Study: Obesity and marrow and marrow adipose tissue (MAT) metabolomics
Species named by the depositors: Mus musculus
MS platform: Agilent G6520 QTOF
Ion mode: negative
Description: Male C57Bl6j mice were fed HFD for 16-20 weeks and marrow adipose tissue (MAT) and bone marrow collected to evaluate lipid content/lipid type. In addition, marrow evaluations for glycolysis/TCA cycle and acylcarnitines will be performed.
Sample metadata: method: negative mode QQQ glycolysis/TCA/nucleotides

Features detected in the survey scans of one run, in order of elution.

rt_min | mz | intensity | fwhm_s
2.18 | 690.313 | 5.1e2 | 6
2.19 | 618.280 | 6.7e2 | 8
2.19 | 516.221 | 6.0e2 | 14
2.19 | 460.186 | 4.2e2 | 5
2.21 | 955.975 | 7.1e2 | 13
2.21 | 570.255 | 3.4e2 | 8
2.21 | 249.975 | 2.9e2 | 7
2.23 | 486.225 | 6.5e2 | 7
2.23 | 835.382 | 5.5e2 | 5
2.23 | 697.333 | 5.4e2 | 9
2.23 | 209.067 | 3.8e2 | 6
2.24 | 837.391 | 8.0e2 | 4
2.24 | 643.302 | 8.0e2 | 9
2.24 | 580.259 | 7.8e2 | 5
2.24 | 701.333 | 7.6e2 | 16
2.24 | 729.344 | 7.3e2 | 17
2.24 | 717.348 | 7.1e2 | 6
2.24 | 409.185 | 7.1e2 | 7
2.24 | 766.348 | 7.0e2 | 5
2.24 | 136.891 | 6.7e2 | 8
2.24 | 803.385 | 6.7e2 | 7
2.24 | 809.381 | 6.7e2 | 6
2.24 | 807.380 | 6.1e2 | 10
2.24 | 734.342 | 5.3e2 | 8
2.24 | 590.271 | 5.2e2 | 7
2.24 | 831.392 | 4.4e2 | 4
2.26 | 799.373 | 8.1e2 | 4
2.26 | 791.369 | 6.5e2 | 11
2.26 | 363.164 | 6.3e2 | 5
2.26 | 764.359 | 6.0e2 | 8
2.26 | 775.371 | 4.9e2 | 9
2.29 | 269.249 | 8.3e2 | 12
2.31 | 253.217 | 7.3e2 | 15
2.31 | 116.072 | 6.7e2 | 7
2.31 | 168.990 | 6.0e2 | 13
2.31 | 272.885 | 4.6e2 | 4
2.31 | 59.014 | 4.1e2 | 8
2.33 | 227.200 | 6.5e2 | 9
2.34 | 461.270 | 6.5e2 | 22
2.36 | 241.217 | 5.2e2 | 21
